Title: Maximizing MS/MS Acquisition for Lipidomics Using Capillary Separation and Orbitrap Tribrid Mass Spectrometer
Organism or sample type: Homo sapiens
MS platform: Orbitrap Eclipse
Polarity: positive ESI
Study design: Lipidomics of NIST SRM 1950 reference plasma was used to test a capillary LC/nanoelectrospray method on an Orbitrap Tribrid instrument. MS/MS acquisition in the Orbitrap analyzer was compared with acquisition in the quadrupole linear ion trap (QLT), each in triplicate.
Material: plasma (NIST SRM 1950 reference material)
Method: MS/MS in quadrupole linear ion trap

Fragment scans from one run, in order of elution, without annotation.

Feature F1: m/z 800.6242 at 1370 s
Mass      I (%)
===================
86.0231   13
146.9341  19
184.0690  14
311.3330  5
381.3780  13
382.3440  18
383.3541  11
489.3480  3
597.5361  9
604.5740  3
605.5760  7
619.4800  100
743.5360  32

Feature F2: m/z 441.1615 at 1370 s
Mass      I (%)
===================
56.9140   7
68.9250   4
81.0860   9
83.0350   8
85.1101   5
95.0001   10
99.0031   100
109.1180  7
111.0230  5
121.1060  4
123.1661  5
138.9580  4
149.0590  4
159.0341  16
181.1281  9
199.0431  4
315.1100  12
341.3510  6
352.0760  33
370.9781  5
381.2451  9
385.2660  7

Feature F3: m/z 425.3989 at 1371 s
Mass      I (%)
===================
57.0410   47
66.9730   43
69.0150   55
71.0821   57
81.0290   78
83.0101   48
85.0841   49
95.0421   100
97.0971   28
99.0540   19
109.0730  100
111.1151  32
123.0301  54
127.0940  19
149.1190  20
155.0140  72
203.1080  25
207.2610  18
243.2790  50
355.7560  26
369.2320  25
407.2150  18

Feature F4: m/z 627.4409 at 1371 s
Mass      I (%)
===================
66.9530   8
69.0390   5
81.0920   6
83.0621   6
91.0950   5
93.0540   7
95.1031   12
97.0610   6
121.0620  5
135.1550  5
339.2950  9
340.1560  15
341.3290  16
431.3831  34
434.4380  9
449.3720  11
461.3730  64
487.3530  16
525.4520  5
527.4720  18
543.3810  9
571.3860  100

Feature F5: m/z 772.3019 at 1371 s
Mass      I (%)
===================
69.0290   3
83.0900   6
111.1421  4
140.1871  4
149.0060  8
166.9900  5
184.0551  100
221.1630  13
225.0091  14
226.2291  4
239.0860  16
268.2430  17
281.0460  4
294.2820  8
294.9450  5
295.2830  6
298.8130  4
299.2050  8
369.1480  7
490.0681  40
533.9440  24
713.2841  5

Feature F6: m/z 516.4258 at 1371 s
Mass      I (%)
===================
56.9221   11
67.0411   3
71.0091   3
73.9290   4
81.0010   4
94.9990   3
100.0880  3
109.0190  3
118.9410  17
127.0821  15
133.1490  4
155.0880  6
184.1251  7
262.2510  3
327.2790  49
355.3240  100
403.2090  9
404.2411  14
457.2191  6
460.3411  12
498.1740  3
499.3460  4

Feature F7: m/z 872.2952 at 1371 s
Mass      I (%)
===================
83.0520   22
84.9950   3
86.0420   2
97.0421   11
98.0241   3
111.1440  5
126.1650  4
130.0630  3
140.0340  3
154.0301  4
182.0880  4
184.0461  8
268.2330  38
294.2451  21
569.3760  5
569.6910  2
589.6710  7
590.1780  100
591.0490  3
634.0360  12
731.9890  2
816.6750  2

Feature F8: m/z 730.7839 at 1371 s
Mass      I (%)
===================
183.9150  100
468.3510  4
547.5231  2

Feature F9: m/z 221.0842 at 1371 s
Mass      I (%)
===================
56.9190   5
69.0200   4
73.0500   19
74.0310   3
75.0061   6
81.0370   3
90.9871   16
92.0160   3
93.0040   10
96.9901   3
107.0220  3
109.1050  3
120.9951  6
123.1351  4
135.1320  4
148.9720  100
167.0470  3
177.0130  8
181.1430  4
195.1561  2
205.1250  3
208.9400  7

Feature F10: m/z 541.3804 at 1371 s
Mass      I (%)
===================
375.1991  7
430.3920  3
431.3781  100
441.1631  5
484.2770  4
486.4791  2
487.3831  68
487.9111  6
508.1920  2
525.4380  2

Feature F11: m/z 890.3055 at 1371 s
Mass      I (%)
===================
83.0400   33
183.9070  24
197.2230  20
267.2430  35
268.1800  58
268.9341  35
294.3450  39
312.2300  17
354.9731  38
356.2931  20
358.9840  23
589.9120  100
590.2910  28
596.6660  17
608.2300  18
634.0590  49
746.1240  18
769.5461  18
770.9420  16
805.6240  24
872.3961  41
882.4570  15

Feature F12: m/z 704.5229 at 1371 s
Mass      I (%)
===================
85.9470   4
184.0690  100
185.0781  31
186.0840  12
540.3990  2
647.5500  2

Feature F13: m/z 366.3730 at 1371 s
Mass      I (%)
===================
56.9260   100
66.9580   25
69.0951   71
71.0820   35
80.9300   50
83.0630   57
85.0970   21
88.1070   19
94.9901   43
100.0870  24
101.0250  79
111.1510  49
114.0400  25
121.1051  29
123.1491  26
128.0061  33
135.1390  27
149.1161  35
310.1781  17
331.2061  43
338.1450  19
349.3230  63

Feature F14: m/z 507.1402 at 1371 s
Mass      I (%)
===================
61.8991   51
123.0600  100
124.0301  34
142.1061  9
183.9420  19
191.0331  12
202.0610  10
236.1401  7
242.9740  9
254.9390  7
353.3650  9
353.7780  14
381.7501  25
382.0710  22
395.8210  6
411.7610  7
412.1541  22
424.1030  10
452.3480  14
472.4110  10
490.3981  38
491.1900  7

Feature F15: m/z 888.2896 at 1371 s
Mass      I (%)
===================
81.0560   11
82.9670   6
85.0910   5
95.0760   11
97.0550   9
109.1151  13
114.0880  9
137.1071  3
142.1130  5
197.1330  20
266.2020  7
267.2780  100
292.2630  4
310.2670  83
442.0471  2
442.4830  2
589.9741  4
619.5780  3
620.4390  5
628.4220  3
744.6420  4
803.6180  4

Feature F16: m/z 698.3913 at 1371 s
Mass      I (%)
===================
73.0311   5
91.0600   4
119.1291  100
133.0030  3
149.0230  11
167.1001  10
184.1540  5
221.0681  27
224.9971  26
227.0620  4
238.2920  3
239.0450  31
281.0611  4
295.1270  24
299.0930  19
355.1030  3
369.0641  20
514.4011  5
515.4791  27
638.5670  4
639.5250  27
681.4330  3

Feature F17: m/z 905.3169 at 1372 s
Mass      I (%)
===================
80.9951   4
83.9940   4
85.9850   4
95.0821   7
197.1821  12
248.9820  4
267.2790  100
292.1780  8
310.3360  100
462.8060  3
525.3270  4
540.5081  31
573.6820  4
626.5051  7
627.4641  5
628.6630  4
645.0800  4
664.6091  15
665.1330  3
723.5600  13
772.8880  4
880.4070  4

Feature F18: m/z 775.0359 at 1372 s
Mass      I (%)
===================
184.1160  100
184.9900  13
221.1230  6
298.2610  5
355.6790  5
356.2020  7
383.8411  18
425.7381  14
440.8581  9
466.7970  6
467.9030  19
482.7180  6
509.9550  34
513.8060  6
514.7750  5
525.8621  5
541.9001  23
552.0551  7
577.8730  19
591.0701  7
604.9711  16
714.8080  7

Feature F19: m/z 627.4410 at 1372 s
Mass      I (%)
===================
95.0740   4
182.0260  5
221.0840  3
223.1050  3
227.0031  5
341.2451  5
354.8920  3
357.0290  3
431.1960  15
432.3050  29
450.1761  4
450.5410  4
461.3330  16
462.3370  47
487.3310  7
488.3730  16
516.3530  4
526.4560  4
528.4841  14
571.4880  8
572.4640  100
610.6900  3

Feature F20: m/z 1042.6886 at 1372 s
Mass      I (%)
===================
85.9860   3
227.1561  2
239.1250  3
257.8130  2
264.3000  9
265.2531  4
282.2840  23
300.3181  11
318.3640  5
382.6781  3
445.1150  3
485.2080  3
520.4490  14
521.1600  5
522.1111  4
538.5751  100
556.4991  32
557.0801  5
593.5330  2
642.2130  2
645.4760  3
758.7770  3

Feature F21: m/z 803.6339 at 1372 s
Mass      I (%)
===================
86.1011   13
146.9881  25
184.0361  23
184.9620  3
311.3741  3
381.2890  3
382.3360  6
383.3781  5
384.3101  3
521.2950  3
598.5101  9
619.5560  15
620.0961  3
620.5400  100
743.5670  2
744.5330  27

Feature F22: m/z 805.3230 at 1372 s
Mass      I (%)
===================
86.0880   6
125.0790  2
184.0710  100
185.0251  15
267.2810  7
310.3230  5
365.3231  5
463.2070  4
463.5650  2
523.2280  2
622.6351  4
685.6000  9
745.6721  25
746.5291  3

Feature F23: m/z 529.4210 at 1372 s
Mass      I (%)
===================
83.0250   10
84.0291   5
86.0410   7
102.1210  2
104.0770  71
112.0470  2
122.0720  3
123.0780  19
125.1221  6
184.0701  100
258.0481  3
346.3460  3
473.2690  3
511.4490  22

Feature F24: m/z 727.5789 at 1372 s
Mass      I (%)
===================
184.0630  100
185.0060  28
185.9980  10
287.2900  6

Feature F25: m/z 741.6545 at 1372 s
Mass      I (%)
===================
86.0780   10
124.9001  3
162.9691  5
184.1021  100
185.0030  30
186.0800  36
187.1141  3
265.1240  2
354.8811  3
439.3180  2
452.6840  2
467.0270  3
469.3451  2
494.9550  6
509.8310  5
536.9010  6
558.5391  12
569.2850  3
600.4091  2
618.6530  3
682.5490  12
723.7231  4

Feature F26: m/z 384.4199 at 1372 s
Mass      I (%)
===================
56.9941   18
58.8980   10
66.9451   4
68.9750   7
71.0580   9
81.0650   7
83.0290   5
85.0770   9
102.1351  9
109.0811  4
117.0441  5
121.0911  3
123.1450  8
184.1011  7
202.0650  8
284.2410  4
284.7371  4
303.2020  3
321.3310  4
334.7930  6
338.2810  7
356.7960  100

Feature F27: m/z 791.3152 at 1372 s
Mass      I (%)
===================
86.0841   10
104.1030  3
121.0820  3
125.1490  2
147.0560  3
183.9891  100
185.0130  12
230.1970  26
231.2470  22
490.0010  6
490.3220  3
491.1050  4
533.8970  2
534.9650  2
540.4180  6
607.4891  3
608.5601  9
664.4100  2
723.5300  3
773.3920  5
774.4270  3
791.3101  11

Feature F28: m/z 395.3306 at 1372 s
Mass      I (%)
===================
56.9810   100
66.9370   20
69.0281   90
70.9650   43
82.9800   33
85.0570   43
95.0050   45
97.0920   51
101.0851  16
111.0190  43
121.0190  26
135.0930  15
149.0480  18
195.0551  16
197.0621  31
224.9500  19
265.1451  17
330.8620  21
335.1160  20
339.2760  39
359.4350  23
377.3000  26

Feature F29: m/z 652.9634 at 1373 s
Mass      I (%)
===================
356.6551  13
371.7740  5
384.8570  28
400.0900  9
400.8081  6
426.7780  31
427.1680  8
440.6581  7
468.0090  6
468.8271  46
469.2711  4
483.8290  23
484.9231  7
510.9041  54
511.4111  5
514.7371  8
525.8640  28
526.2341  11
553.0021  100
557.8170  6
584.7640  8
585.0690  18

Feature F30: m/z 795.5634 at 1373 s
Mass      I (%)
===================
86.0851   7
87.0930   2
125.0220  2
184.0320  100
185.0851  34
185.9960  22
187.1320  3
671.5430  2
736.3821  6
